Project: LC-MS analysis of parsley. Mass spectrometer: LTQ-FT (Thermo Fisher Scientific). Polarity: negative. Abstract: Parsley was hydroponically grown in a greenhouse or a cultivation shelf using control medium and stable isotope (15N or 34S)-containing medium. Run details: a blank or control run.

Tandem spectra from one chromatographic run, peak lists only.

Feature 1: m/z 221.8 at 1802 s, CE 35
203.8:100 178.0:20 193.0:12 150.1:10 93.8:7 176.0:7 183.9:4 206.8:4 221.8:4 175.4:3 202.8:2

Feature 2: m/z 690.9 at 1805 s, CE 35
672.7:100 681.5:60 644.5:27 563.5:25 623.1:23 646.5:20 554.6:13 690.8:8 527.2:8

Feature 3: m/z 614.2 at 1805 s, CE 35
605.3:100 596.9:76 604.7:72 596.0:60 566.6:45 598.7:44 567.9:35 582.1:32 552.9:30 526.1:29 578.0:28 352.5:27 569.3:25 545.9:13 569.9:8

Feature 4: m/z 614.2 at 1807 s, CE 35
567.8:100 596.0:59 439.2:32 510.2:26 485.1:21 588.0:11 552.7:10 569.9:9 597.4:6

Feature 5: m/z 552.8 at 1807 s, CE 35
506.9:100 484.9:69 535.3:60 529.5:54 512.3:44 523.1:31 510.1:30 516.6:18 467.9:17 552.6:17 506.0:12 457.0:12 463.0:10 493.9:8 493.1:6 507.9:5

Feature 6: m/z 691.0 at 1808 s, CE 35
672.9:100 646.7:73 667.9:70 690.6:65 644.8:44 630.0:39 598.2:34 669.5:23 545.0:15

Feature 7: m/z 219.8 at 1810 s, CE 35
202.0:100 201.1:44 204.9:23 219.8:14 203.2:12 191.0:6 183.8:6 145.9:4 148.0:4 174.0:3

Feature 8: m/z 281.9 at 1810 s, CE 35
236.0:100 237.9:13 245.9:12 263.9:7 265.2:3

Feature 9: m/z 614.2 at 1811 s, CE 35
540.8:100 605.1:99 568.0:41 581.2:35 570.0:27 595.8:24 599.8:23 595.0:23 556.8:17 568.8:12 585.9:12

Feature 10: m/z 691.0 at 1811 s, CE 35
662.6:100 539.2:42 561.5:38 631.2:29 681.4:22 646.4:22 618.8:22 642.3:19 623.8:16 661.6:13 629.0:12 645.0:9

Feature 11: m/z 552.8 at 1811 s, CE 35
538.9:100 507.2:47 534.7:33 489.3:32 494.0:10 409.2:10 430.1:9 513.9:7 462.4:6 520.4:4 508.9:4

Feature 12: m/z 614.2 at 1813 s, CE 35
567.8:100 597.7:84 539.8:74 513.5:55 596.2:53 546.9:42 545.9:39 583.8:28 587.1:28 599.9:26 596.9:18 592.3:16 571.0:13 553.9:11 553.1:10 325.1:9 528.3:7

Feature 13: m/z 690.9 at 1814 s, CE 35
623.1:100 644.9:77 600.9:53 672.7:42 633.9:19 577.0:15 670.9:8 561.3:5

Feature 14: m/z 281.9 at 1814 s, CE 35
236.0:100 264.0:13 245.9:8 238.1:7

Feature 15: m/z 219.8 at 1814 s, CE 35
201.9:100 201.3:39 204.9:33 219.8:20 175.9:17 181.7:4 192.6:4 183.8:3 82.9:3 159.0:3 175.0:2

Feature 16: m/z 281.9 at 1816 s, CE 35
235.9:100 264.0:14 245.9:9

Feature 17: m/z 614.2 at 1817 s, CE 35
583.2:100 567.9:58 605.9:54 579.0:21 569.4:17 576.9:15 590.3:14 477.5:13 570.4:6 498.5:6 546.7:6 597.1:6 502.3:5 479.7:5 604.8:3 459.9:3

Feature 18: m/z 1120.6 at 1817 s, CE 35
1073.9:100 1102.2:48 1044.5:42

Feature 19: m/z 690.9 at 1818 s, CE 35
672.8:100 681.4:89 663.4:88 667.3:75 644.9:56 690.9:56 626.7:47 622.9:45 646.2:40 670.8:23

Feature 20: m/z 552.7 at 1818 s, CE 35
535.0:100 464.0:31 495.2:25 505.3:19 455.5:18 532.0:18 516.9:12 506.6:12 508.7:11 529.9:10 534.1:9 546.4:8 444.9:7

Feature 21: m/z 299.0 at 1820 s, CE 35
253.1:100 255.0:4 281.1:4 271.1:2

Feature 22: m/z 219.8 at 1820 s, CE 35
202.0:100 204.8:31 201.2:30 219.8:5 126.1:5 173.3:5 175.0:5 183.9:4 178.2:4 202.9:4 174.1:3 175.9:3 164.1:3 177.1:3 157.0:2

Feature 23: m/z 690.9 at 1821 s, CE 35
645.0:100 644.3:78 664.0:48 674.0:41 616.4:38 672.4:36 635.9:34 629.6:24 658.1:20 598.5:18 603.1:17 553.8:11 690.9:9 673.2:9

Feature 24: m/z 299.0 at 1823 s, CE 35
253.0:100 281.1:7 255.1:4 254.1:3

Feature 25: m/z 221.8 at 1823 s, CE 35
203.8:100 176.3:23 178.0:22 207.0:11 194.1:7 205.2:7 206.3:4 186.0:3 201.2:3 165.0:3 164.0:3

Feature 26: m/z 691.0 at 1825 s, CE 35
644.7:100 672.6:97 417.0:20 644.0:19 690.9:11 646.3:10

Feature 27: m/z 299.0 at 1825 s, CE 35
253.0:100 281.0:7 255.1:4

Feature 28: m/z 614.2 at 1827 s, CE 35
596.1:100 603.9:66 375.3:34 570.8:29 523.9:19 594.2:18 604.9:18 467.8:17 567.6:16 560.0:12 265.2:11 415.3:10 543.3:8 558.7:8 556.0:6 599.9:6

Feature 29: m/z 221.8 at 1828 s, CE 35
203.9:100 203.3:24 178.0:16 152.8:5 204.9:5 185.8:4 206.9:3 184.0:3 148.0:3

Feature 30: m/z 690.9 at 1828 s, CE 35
621.8:100 644.6:48 584.6:42 647.9:42 676.6:32 613.9:28 681.4:24 598.5:17 559.4:15

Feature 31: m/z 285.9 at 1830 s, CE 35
239.9:100 267.8:9 263.2:8 247.9:7 242.0:4 257.2:4 197.9:3 250.1:3 205.1:2

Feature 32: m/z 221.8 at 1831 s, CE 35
203.9:100 178.0:60 176.1:14 147.8:11 180.1:8 182.9:6 206.8:6 205.3:5 167.1:4

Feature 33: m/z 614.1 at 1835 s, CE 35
569.9:100 570.8:85 596.9:77 613.8:51 467.4:47 525.0:46 496.0:42 552.4:25 568.0:20 604.4:17

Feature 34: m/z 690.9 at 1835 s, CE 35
690.8:100 667.1:93 658.8:68 672.8:61 590.1:49 644.7:44 646.9:22 652.7:18 550.7:17 662.8:15

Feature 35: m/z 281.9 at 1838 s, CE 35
235.9:100 238.1:12 245.9:11 263.9:8

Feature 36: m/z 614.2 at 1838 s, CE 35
595.9:100 554.3:81 529.9:39 591.4:38 602.0:36 605.0:32 223.1:26 539.5:24 485.9:16 528.9:15 570.0:15 603.8:14 613.8:13 568.0:7 526.2:4

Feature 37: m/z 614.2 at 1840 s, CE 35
606.7:100 567.8:74 614.1:53 595.7:45 568.7:26 524.0:25 596.6:22 569.8:12 595.0:9 588.7:9

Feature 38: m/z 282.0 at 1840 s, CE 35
236.0:100 263.9:12 253.9:11 245.9:5 238.0:3 225.9:3 218.9:2

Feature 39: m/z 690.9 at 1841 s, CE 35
673.0:100 571.1:43 658.7:36 668.6:32 644.9:26 660.2:23 435.7:21 645.5:20 646.8:19 681.2:18 461.0:13 647.8:5 691.0:4

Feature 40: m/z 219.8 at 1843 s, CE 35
201.9:100 201.1:28 220.0:11 204.9:8 173.0:6 183.7:5 93.1:3 175.8:3 174.9:3 203.1:2

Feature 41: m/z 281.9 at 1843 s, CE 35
236.0:100 264.0:12 246.0:11 238.1:8 254.0:2

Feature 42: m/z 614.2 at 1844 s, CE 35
599.3:100 567.6:76 595.1:71 605.5:71 549.9:55 590.8:40 529.1:34 596.4:24 518.0:20 570.1:17 553.9:17 482.1:12

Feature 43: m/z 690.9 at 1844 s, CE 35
645.5:100 651.4:73 644.9:44 623.8:29

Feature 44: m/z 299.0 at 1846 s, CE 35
253.1:100 281.0:6 255.2:5 237.3:3 230.9:2

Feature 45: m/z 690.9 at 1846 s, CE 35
672.9:100 644.7:86 645.9:68 667.6:55 518.1:36 691.0:33 643.5:32 671.0:23 543.1:20 616.9:20 663.1:15

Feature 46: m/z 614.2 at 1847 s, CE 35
587.0:100 570.6:32 606.0:29 595.1:28 581.9:11 568.9:10 596.5:10 568.2:9 613.8:8 306.3:6 588.1:3

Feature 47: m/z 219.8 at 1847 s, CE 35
202.0:100 201.2:42 176.0:14 175.2:7 219.8:5 204.2:5 205.5:4 173.0:4 204.9:4 111.1:3 192.2:3 146.1:3

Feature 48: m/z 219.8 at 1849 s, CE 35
201.9:100 201.1:57 205.0:14 184.0:12 192.2:9 81.0:5 122.1:5 172.9:4 220.2:4 175.3:3 146.1:2 84.0:2

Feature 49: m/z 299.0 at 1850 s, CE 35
253.0:100 255.4:2 280.7:2

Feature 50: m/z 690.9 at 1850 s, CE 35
681.9:100 646.3:70 667.2:64 624.1:38 645.1:34 559.4:33 651.0:31 672.6:21 395.1:12

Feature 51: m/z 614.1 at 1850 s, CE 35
567.8:100 600.1:95 585.5:62 595.6:49 583.6:29 604.8:21 523.9:16
